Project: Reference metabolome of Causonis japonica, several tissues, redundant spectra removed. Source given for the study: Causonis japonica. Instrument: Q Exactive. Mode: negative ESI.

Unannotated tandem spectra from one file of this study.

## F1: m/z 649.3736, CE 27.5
78.9579:83 83.0493:2 96.9686:8 150.9796:2 152.9952:100 163.1121:3 171.0058:3 171.1021:2 209.1180:25 225.1132:5 227.1295:2 255.2332:9 363.1224:7 381.1324:41 382.1368:2 395.1477:9 413.1589:30 414.1620:2 617.3464:10 631.3648:2 649.3740:13

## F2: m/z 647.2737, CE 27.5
59.0126:15 71.0127:5 136.0401:5 138.0555:7 174.0560:6 201.1142:61 209.1181:55 213.1031:8 229.0985:21 229.1332:8 239.1187:9 253.0934:12 255.1138:6 257.1305:6 273.1245:7 285.1251:12 289.1203:7 301.1199:21 319.1306:100 320.1343:9 327.1356:9 377.1386:5 388.1667:5 404.1617:8 405.1703:5 432.1555:6 437.1565:6 503.2678:5 529.2469:31 530.2502:6 553.2484:8 571.2572:74 572.2592:15 615.2471:70 616.2497:14 647.2704:33

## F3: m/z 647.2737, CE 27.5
59.0126:15 71.0127:5 136.0401:5 138.0555:7 174.0560:6 201.1142:61 209.1181:55 213.1031:8 229.0985:21 229.1332:8 239.1187:9 253.0934:12 255.1138:6 257.1305:6 273.1245:7 285.1251:12 289.1203:7 301.1199:21 319.1306:100 320.1343:9 327.1356:9 377.1386:5 388.1667:5 404.1617:8 405.1703:5 432.1555:6 437.1565:6 503.2678:5 529.2469:31 530.2502:6 553.2484:8 571.2572:74 572.2592:15 615.2471:70 616.2497:14 647.2704:33

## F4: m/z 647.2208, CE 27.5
59.0126:4 71.0127:3 85.0284:3 96.9591:2 108.0208:47 109.0291:8 113.0237:2 152.0109:92 153.0183:5 155.1070:10 157.0864:24 163.0393:4 199.0973:2 217.1080:5 429.1046:9 447.1165:3 603.2311:3 647.2205:100

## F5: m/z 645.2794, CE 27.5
57.0333:2 59.0126:100 71.0127:28 72.9919:3 73.0284:12 83.0129:5 85.0285:9 89.0234:12 96.9589:3 101.0235:20 113.0236:11 119.0340:4 158.1180:4 165.1280:3 183.1394:4 197.1182:17 198.1216:9 199.1241:3 209.1181:20 210.1218:10 211.1237:4 227.1290:4 228.1324:2 293.2128:4 455.2679:4 473.2764:8 497.2772:23 498.2830:3 515.2870:33 516.2888:5 557.2975:69 558.3004:10 584.3438:4 585.3477:7 602.3538:5 603.3590:8

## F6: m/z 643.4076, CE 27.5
135.0445:2 136.0523:41 149.0602:6 150.0681:3 164.0838:4 165.0916:25 466.3302:3 480.3470:2 481.3544:100 482.3580:15 643.4120:3

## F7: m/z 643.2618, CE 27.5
59.0126:100 61.9871:3 71.0127:30 72.9920:2 73.0284:16 75.0077:3 83.0127:6 83.0491:3 85.0287:6 87.0076:3 89.0235:9 96.9591:21 101.0234:18 113.0236:8 119.0342:3 125.0240:2 139.0392:2 169.1229:2 197.1181:41 199.1338:3 209.1182:36 210.1216:3 227.1288:9 253.0934:3 291.1980:6 293.2131:6 309.2082:2 433.2088:2 453.2487:4 471.2602:7 495.2611:31 496.2652:5 513.2714:50 514.2746:6 555.2820:94 556.2855:14

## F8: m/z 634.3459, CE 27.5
59.0126:9 71.0127:6 72.9920:5 75.0076:92 89.0234:4 96.9591:8 101.0234:5 113.0234:2 199.1339:4 634.3456:100

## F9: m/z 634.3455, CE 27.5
59.0126:9 71.0127:5 72.9919:5 75.0076:100 89.0233:4 96.9591:9 101.0235:4 113.0234:2 148.0399:2 150.0554:3 174.0427:2 190.0742:3 199.1339:3 231.0776:2 232.0849:4 399.1783:2 470.1933:5 471.1972:10 634.3458:96

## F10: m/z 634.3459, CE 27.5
59.0126:8 71.0127:5 72.9920:5 75.0076:92 85.0286:2 89.0233:4 96.9591:10 101.0233:4 113.0233:3 199.1339:4 241.0983:3 471.1998:3 634.3455:100

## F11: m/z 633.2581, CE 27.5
59.0133:7 82.0289:4 96.9592:32 136.0760:5 148.0399:19 149.0480:8 150.0556:19 161.0477:9 164.0351:6 173.0354:11 174.0430:19 175.0517:8 175.0648:4 189.0666:14 190.0745:24 215.0830:4 217.0999:4 231.0777:17 232.0854:30 233.0916:7 243.0764:4 244.0875:9 245.0925:4 286.0979:6 315.1360:10 340.1302:4 398.1728:23 410.1734:6 452.1844:13 453.1674:6 467.1720:5 470.1944:100 471.1976:13 561.2397:5 615.2480:11 633.2560:41

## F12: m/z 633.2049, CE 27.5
59.0126:3 71.0127:2 85.0284:2 96.9590:2 108.0208:39 109.0291:6 141.0914:9 143.0708:16 152.0109:76 153.0184:5 163.0395:3 185.0814:2 203.0923:4 429.1047:7 447.1147:3 589.2156:3 633.2048:100

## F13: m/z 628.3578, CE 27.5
58.0287:2 59.0126:2 73.0395:3 82.0288:4 96.9591:2 115.0503:5 115.0868:4 128.0346:98 129.0381:2 129.1023:5 130.0867:5 140.0707:3 154.0980:11 169.0981:3 172.1087:6 193.1339:2 196.1089:28 210.1605:4 214.1196:14 228.1720:6 241.1203:2 267.1835:2 309.1941:2 327.2036:3 485.2990:2 584.3310:100 585.3344:18 628.3586:27

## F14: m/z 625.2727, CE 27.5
59.0126:15 71.0127:12 83.0492:5 85.0286:3 87.0076:3 89.0234:13 101.0235:9 113.0235:5 119.0342:4 125.0238:4 143.0342:3 161.0450:2 163.1121:4 165.1274:2 179.0560:3 209.1181:100 210.1218:7 227.1289:19 235.0824:5 397.1358:33 398.1398:2 415.1467:19

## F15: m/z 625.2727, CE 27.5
59.0127:20 71.0127:15 73.0284:2 80.0257:2 81.0334:2 83.0491:7 85.0284:3 87.0077:4 89.0234:13 97.0286:3 101.0234:12 113.0236:5 119.0342:5 125.0237:5 143.0349:2 161.0452:3 163.1124:6 165.1277:3 179.0557:3 207.1028:2 209.1182:100 210.1216:7 227.1291:20 235.0822:5 397.1359:36 398.1392:4 415.1469:20 416.1505:2

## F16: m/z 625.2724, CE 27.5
59.0127:16 71.0127:13 73.0283:2 83.0127:2 83.0491:6 85.0284:3 87.0077:3 89.0234:13 101.0234:12 113.0236:5 119.0341:4 125.0237:4 143.0343:3 161.0454:2 163.1124:5 165.1281:3 179.0558:3 209.1182:100 210.1216:7 227.1290:22 235.0824:5 285.0404:2 397.1359:34 398.1398:3 415.1466:22

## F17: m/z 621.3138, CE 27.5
59.0126:93 71.0126:8 73.0283:3 75.0076:8 83.0128:2 85.0284:5 89.0233:3 96.9594:2 101.0234:8 113.0238:4 255.0300:11 277.2177:3 283.0259:6 381.0988:18 382.1001:2 399.1091:8 439.2706:5 446.0866:7 457.2815:6 475.2896:2 577.3237:100 578.3268:17

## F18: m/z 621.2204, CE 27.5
59.0126:3 99.0079:4 109.0287:3 123.0081:2 133.0287:2 137.0237:8 151.0031:18 161.0235:2 166.0267:54 167.0319:3 177.0188:4 181.0502:63 182.0534:3 387.1093:12 402.1327:6 417.1562:100 418.1597:11

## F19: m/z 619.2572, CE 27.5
61.9872:4 78.9579:100 83.0491:3 96.9686:8 152.9953:56 163.1109:2 209.1182:25 227.1293:7 255.2334:77 256.2365:5 363.1221:11 391.2270:21 401.1395:2 409.2372:10 415.1592:2 416.1652:14 417.1709:2 430.1779:5 459.1837:91 460.1854:13 473.1994:16 474.2025:5 503.1742:3 518.1975:42 519.2012:7 532.2108:7 533.2205:78 534.2239:15 587.2319:4 619.2568:74

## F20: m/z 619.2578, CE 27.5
59.0126:48 61.9872:17 71.0127:24 71.0239:28 73.0283:8 75.0076:10 82.0161:13 85.0286:8 89.0234:16 96.9591:41 98.0111:9 101.0235:15 116.0496:10 118.0655:10 119.0493:9 146.0607:16 163.0396:8 171.1024:16 173.0716:17 180.0662:30 189.0666:38 209.1177:9 221.0963:19 266.1193:11 327.1349:14 371.2444:12 411.1727:11 420.1727:8 429.1828:29 438.1835:28 455.1615:50 457.1783:12 575.3129:64 576.3146:7 591.2600:9 619.2576:100

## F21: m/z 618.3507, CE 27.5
59.0127:8 71.0127:7 72.9920:6 75.0076:99 85.0284:2 89.0234:4 96.9591:2 101.0234:6 113.0237:3 158.1182:3 171.1022:2 455.2024:3 618.3508:100

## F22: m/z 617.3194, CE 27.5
59.0126:5 71.0127:4 83.0492:3 89.0234:3 96.9591:4 101.0235:4 163.1125:3 165.1279:2 171.1022:100 172.1056:6 209.1182:92 210.1215:6 227.1289:13 235.0824:4 253.0932:8

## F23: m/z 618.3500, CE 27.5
59.0126:8 71.0126:5 72.9919:5 75.0076:94 89.0233:4 101.0234:5 113.0236:2 158.1175:2 171.1020:5 199.1336:2 209.1182:4 210.1211:2 618.3504:100

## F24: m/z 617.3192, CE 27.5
59.0126:3 71.0126:3 83.0491:4 89.0234:2 101.0235:3 163.1124:3 171.1022:100 172.1055:5 209.1181:93 210.1214:6 227.1289:13 235.0825:3 253.0931:8 407.1930:2

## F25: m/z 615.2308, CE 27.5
59.0126:22 61.9872:19 71.0127:14 73.0284:12 75.0076:2 83.0127:7 85.0284:2 87.0078:4 89.0235:3 96.9591:4 99.0078:6 100.0161:3 101.0235:10 108.0210:4 111.0080:8 113.0236:5 113.9950:36 115.0030:16 128.0109:4 139.0032:4 152.0111:8 156.0059:49 157.0143:4 161.0449:3 174.0166:100 175.0237:8 287.1660:5 509.2396:2 511.2197:12

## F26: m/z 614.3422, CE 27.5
58.0286:4 59.0126:5 61.9872:24 73.0396:5 84.0446:4 96.9591:6 98.0238:3 102.0551:35 108.0209:5 115.0505:15 115.0869:10 128.0346:94 129.0382:3 129.1023:5 130.0866:21 140.0710:6 146.0453:27 152.0109:11 154.0981:12 171.1496:7 172.1087:7 196.1088:25 199.1817:3 214.1199:10 215.1395:4 225.1612:3 298.2508:3 328.2245:3 427.2936:3 441.2726:26 442.2786:3 485.2996:9 570.3154:85 571.3192:13 579.3030:12 614.3421:100

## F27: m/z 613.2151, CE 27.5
57.0333:3 59.0127:2 71.0126:4 85.0283:3 108.0208:46 109.0290:7 113.0234:2 125.0602:2 152.0109:100 153.0165:5 163.0395:5 183.1022:6 254.9817:3 429.1048:11 447.1160:10 613.2151:90

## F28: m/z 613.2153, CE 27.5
69.0334:2 71.0126:2 85.0284:2 108.0208:49 109.0290:9 139.1122:2 152.0109:100 153.0175:5 163.0396:4 429.1045:12 447.1157:5 613.2149:74

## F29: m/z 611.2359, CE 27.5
59.0126:100 61.9872:4 71.0127:3 88.9869:3 89.0233:3 96.9592:4 101.0237:2 149.0238:9 150.0318:11 164.0476:4 165.0552:15 195.0661:19 326.1169:4 341.1404:23 342.1437:2 389.1617:5

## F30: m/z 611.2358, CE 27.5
59.0126:100 61.9872:2 71.0127:5 89.0233:5 101.0234:3 113.0236:3 149.0239:4 150.0316:16 161.0447:2 165.0551:26 195.0661:42

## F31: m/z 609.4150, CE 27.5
69.9846:3 95.0493:35 189.0524:2 195.1390:10 209.1182:4 223.1340:9 246.1236:12 275.2014:3 278.1141:65 279.1163:4 293.2130:100 294.2163:9 315.1948:33 316.1985:4 572.3206:4 609.4153:19

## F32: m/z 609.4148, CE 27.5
59.0126:4 71.0127:2 95.0493:3 121.1015:23 125.0966:3 171.1022:63 172.1057:4 183.1390:2 185.1181:3 197.1178:3 207.1012:4 209.1183:10 231.2114:5 275.2021:70 276.2057:7 278.1140:7 293.2128:82 294.2162:7 307.1934:3 315.1945:46 316.1979:5 359.1842:10 609.4161:100

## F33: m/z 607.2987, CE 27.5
57.0333:2 59.0126:76 61.9870:3 71.0127:19 73.0284:5 75.0075:3 83.0130:4 85.0283:8 87.0077:3 89.0234:7 96.9591:3 99.0077:2 101.0234:11 113.0236:9 125.0238:4 151.0030:3 191.1073:2 209.1179:18 237.1859:7 269.0459:3 381.0976:2 397.1364:14 413.1287:5 415.1459:6 443.2663:2 545.2971:3 563.3084:100 564.3127:15

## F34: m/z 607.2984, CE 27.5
59.0126:15 61.9871:9 71.0127:5 72.9920:5 73.0283:2 75.0076:100 78.9580:5 85.0283:2 89.0235:2 101.0235:4 113.0234:2 152.9951:3 209.1176:2 291.1983:2 563.3076:96 564.3103:16

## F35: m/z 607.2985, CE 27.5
59.0126:16 61.9872:4 71.0127:7 72.9919:5 75.0076:100 78.9580:2 85.0284:3 89.0235:2 101.0233:4 113.0236:2 209.1183:5 397.1375:3 521.2923:2 563.3083:100 564.3121:14

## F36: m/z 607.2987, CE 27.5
57.0333:2 59.0126:76 61.9870:3 71.0127:19 73.0284:5 75.0075:3 83.0130:4 85.0283:8 87.0077:3 89.0234:7 96.9591:3 99.0077:2 101.0234:11 113.0236:9 125.0238:4 151.0030:3 191.1073:2 209.1179:18 237.1859:7 269.0459:3 381.0976:2 397.1364:14 413.1287:5 415.1459:6 443.2663:2 545.2971:3 563.3084:100 564.3127:15

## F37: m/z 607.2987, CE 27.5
59.0126:17 61.9870:3 71.0127:7 72.9919:5 73.0285:2 75.0076:100 85.0285:3 89.0236:3 101.0234:4 113.0237:3 209.1182:7 397.1361:4 563.3082:94 564.3123:14

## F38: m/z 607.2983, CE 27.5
59.0126:18 61.9872:9 71.0127:6 72.9919:5 73.0284:2 75.0076:98 85.0284:3 89.0233:5 101.0232:3 113.0236:3 209.1179:3 521.2930:2 563.3082:100 564.3118:15

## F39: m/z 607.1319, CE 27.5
57.0334:4 59.0126:14 71.0127:14 72.9920:2 75.0077:6 85.0284:34 87.0077:5 89.0234:3 95.0128:10 99.0078:9 103.0027:5 113.0236:67 115.0030:2 117.0187:3 129.0189:2 151.0032:4 175.0244:24 240.0430:3 268.0382:74 269.0458:100 270.0497:9 311.0569:4 431.0990:50 432.1037:7 445.0788:8 607.1324:35

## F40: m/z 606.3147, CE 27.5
61.9872:100
